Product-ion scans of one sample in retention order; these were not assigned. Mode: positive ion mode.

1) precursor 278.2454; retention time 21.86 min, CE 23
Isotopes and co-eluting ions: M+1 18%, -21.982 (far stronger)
strong (>30%): 278.245
medium (5-30%): 52.104 58.218 63.597 78.809 90.704 142.270 149.023 239.115

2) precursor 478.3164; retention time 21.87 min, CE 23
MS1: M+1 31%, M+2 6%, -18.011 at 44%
strong (>30%): 51.907 82.998 123.838 228.768 292.899 407.000

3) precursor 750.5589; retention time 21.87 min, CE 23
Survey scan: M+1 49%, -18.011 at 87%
strong (>30%): 88.112 202.089
medium (5-30%): 168.907 242.847 567.340

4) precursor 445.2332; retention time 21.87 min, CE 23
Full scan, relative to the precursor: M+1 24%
strong (>30%): 445.233
weak (<5%): 87.037 88.084 129.051 156.197 167.877 181.049 192.798 359.028 443.416

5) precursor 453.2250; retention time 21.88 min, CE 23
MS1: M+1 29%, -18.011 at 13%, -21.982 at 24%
strong (>30%): 453.224
weak (<5%): 95.085 122.844 135.150 137.935 234.042

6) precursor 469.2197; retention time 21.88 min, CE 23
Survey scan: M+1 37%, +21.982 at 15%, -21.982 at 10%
strong (>30%): 469.220
weak (<5%): 64.072 103.951 162.097 165.016 182.110 186.046 222.068 324.026

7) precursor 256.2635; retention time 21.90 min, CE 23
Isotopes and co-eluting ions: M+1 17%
strong (>30%): 256.263
weak (<5%): 256.046 256.185

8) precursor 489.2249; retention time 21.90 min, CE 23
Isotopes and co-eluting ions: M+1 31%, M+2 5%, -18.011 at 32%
strong (>30%): 489.224
weak (<5%): 71.012 96.117 113.153 200.991 226.951 234.256 377.188 386.888 433.249

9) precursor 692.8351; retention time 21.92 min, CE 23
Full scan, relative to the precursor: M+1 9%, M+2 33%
strong (>30%): 73.044 82.938 86.038 89.060 202.089 226.952 352.897 420.884

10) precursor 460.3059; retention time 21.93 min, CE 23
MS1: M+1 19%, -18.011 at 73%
strong (>30%): 155.824 179.179 180.909 252.061 269.248 272.096 341.332 440.522 460.311

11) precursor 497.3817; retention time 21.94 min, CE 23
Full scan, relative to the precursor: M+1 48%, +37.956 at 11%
strong (>30%): 497.382
medium (5-30%): 75.954 424.430

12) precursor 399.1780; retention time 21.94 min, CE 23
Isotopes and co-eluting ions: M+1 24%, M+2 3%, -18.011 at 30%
strong (>30%): 399.178
weak (<5%): 134.118

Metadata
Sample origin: Homo sapiens
Acquired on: Thermo Orbitrap Exploris 240
Run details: treatment: HCMV infection (TB40/E-GFP); material: cultured fibroblast cells; time: 72 hours post infection; strain: HFF-hTERT fibroblasts; chromatography: Reversed phase; Phenomenex Kinetex C18 (100 x 2.1mm,2.6um)
Project: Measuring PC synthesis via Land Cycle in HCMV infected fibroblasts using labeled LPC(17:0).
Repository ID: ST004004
